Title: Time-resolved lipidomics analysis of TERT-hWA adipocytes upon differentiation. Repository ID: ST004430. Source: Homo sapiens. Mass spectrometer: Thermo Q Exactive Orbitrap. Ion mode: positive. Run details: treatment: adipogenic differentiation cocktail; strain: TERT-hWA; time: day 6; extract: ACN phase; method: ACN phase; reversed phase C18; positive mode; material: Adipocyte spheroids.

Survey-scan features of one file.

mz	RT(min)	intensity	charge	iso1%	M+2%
460.306	9.40	2.8e4	-	-	-
760.201	9.45	8.3e4	-	-	-
276.119	9.45	5.0e4	-	-	-
514.876	9.45	4.8e4	-	-	-
339.142	9.45	3.9e4	-	-	-
974.814	9.45	3.6e4	-	-	-
440.870	9.45	3.5e4	-	-	-
312.326	9.45	2.5e4	-	-	-
572.489	9.49	1.0e5	-	-	-
565.387	9.49	7.4e4	-	-	-
666.604	9.49	4.5e4	-	-	-
664.529	9.49	4.0e4	-	-	-
719.854	9.49	4.0e4	-	-	-
400.903	9.49	3.7e4	-	-	-
964.786	9.49	3.5e4	-	-	-
332.243	9.49	3.4e4	-	-	-
640.588	9.54	6.1e4	-	-	-
257.136	9.54	3.5e4	-	-	-
294.192	9.54	2.9e4	-	-	-
906.827	9.58	4.8e4	-	-	-
838.559	9.58	4.1e4	-	-	-
385.184	9.58	3.6e4	-	-	-
328.248	9.58	3.2e4	-	-	-
381.341	9.63	3.0e4	-	-	-
672.526	9.63	2.9e4	-	-	-
760.823	9.67	1.3e5	-	-	-
286.907	9.67	6.6e4	-	-	-
327.142	9.67	5.8e4	-	-	-
790.539	9.67	5.6e4	-	-	-
762.820	9.67	4.7e4	-	-	-
766.779	9.67	4.4e4	-	-	-
276.879	9.67	4.4e4	-	-	-
470.812	9.67	4.1e4	-	-	-
323.147	9.67	3.9e4	-	-	-
468.815	9.67	3.9e4	-	-	-
319.224	9.67	3.8e4	-	-	-
536.803	9.67	3.7e4	-	-	-
468.891	9.67	3.7e4	-	-	-
352.103	9.67	3.5e4	-	-	-
635.879	9.67	3.5e4	-	-	-
428.839	9.67	3.1e4	-	-	-
764.559	9.72	1.1e5	1	58	-
770.568	9.72	7.8e4	-	-	-
309.131	9.72	3.3e4	-	-	-
330.170	9.72	3.2e4	-	-	-
326.269	9.72	2.9e4	-	-	-
702.538	9.76	5.1e4	-	-	-
259.152	9.76	3.1e4	-	-	-
748.527	9.81	1.4e5	1	48	-
285.131	9.81	5.9e4	-	-	-
317.136	9.81	4.7e4	-	-	-
793.546	9.85	9.6e4	-	-	-
964.589	9.85	7.4e4	-	-	-
758.498	9.85	7.1e4	-	-	-
776.605	9.85	6.5e4	-	-	-
818.588	9.85	6.2e4	-	-	-
792.589	9.85	5.2e4	-	-	-
327.178	9.85	4.5e4	-	-	-
300.181	9.85	4.1e4	-	-	-
443.335	9.85	4.1e4	-	-	-
366.264	9.85	3.8e4	-	-	-
381.189	9.85	3.2e4	-	-	-
283.175	9.85	3.2e4	-	-	-
311.184	9.85	3.1e4	-	-	-
271.153	9.85	2.9e4	-	-	-
896.604	9.89	1.2e5	1	45	-
738.716	9.89	1.2e5	1	50	-
732.500	9.89	1.1e5	-	-	-
770.509	9.89	1.1e5	1	64	-
738.592	9.89	1.0e5	-	-	-
738.702	9.89	9.9e4	-	-	-
796.508	9.89	7.8e4	-	-	-
759.627	9.89	6.9e4	-	-	-
872.538	9.89	6.3e4	-	-	-
744.495	9.89	6.3e4	-	-	-
757.585	9.89	6.1e4	2	119	-
380.280	9.89	5.4e4	-	-	-
732.642	9.89	5.3e4	-	-	-
388.255	9.89	4.5e4	-	-	-
916.526	9.89	4.3e4	-	-	-
253.216	9.89	4.3e4	-	-	-
258.170	9.89	4.1e4	-	-	-
327.382	9.89	4.1e4	-	-	-
344.207	9.89	3.9e4	-	-	-
755.038	9.94	7.4e4	-	-	-
812.493	9.94	5.6e4	-	-	-
278.269	9.94	4.0e4	-	-	-
771.573	9.94	3.9e4	-	-	-
326.253	9.94	3.8e4	-	-	-
283.190	9.94	3.4e4	-	-	-
325.199	9.94	3.2e4	-	-	-
890.509	9.99	8.2e4	-	-	-
729.592	9.99	7.7e4	-	-	-
290.196	9.99	7.4e4	-	-	-
376.233	9.99	4.7e4	-	-	-
281.165	9.99	3.3e4	-	-	-
297.168	9.99	3.2e4	-	-	-
792.553	10.03	9.5e4	-	-	-
738.504	10.03	8.2e4	-	-	-
517.426	10.03	4.8e4	-	-	-
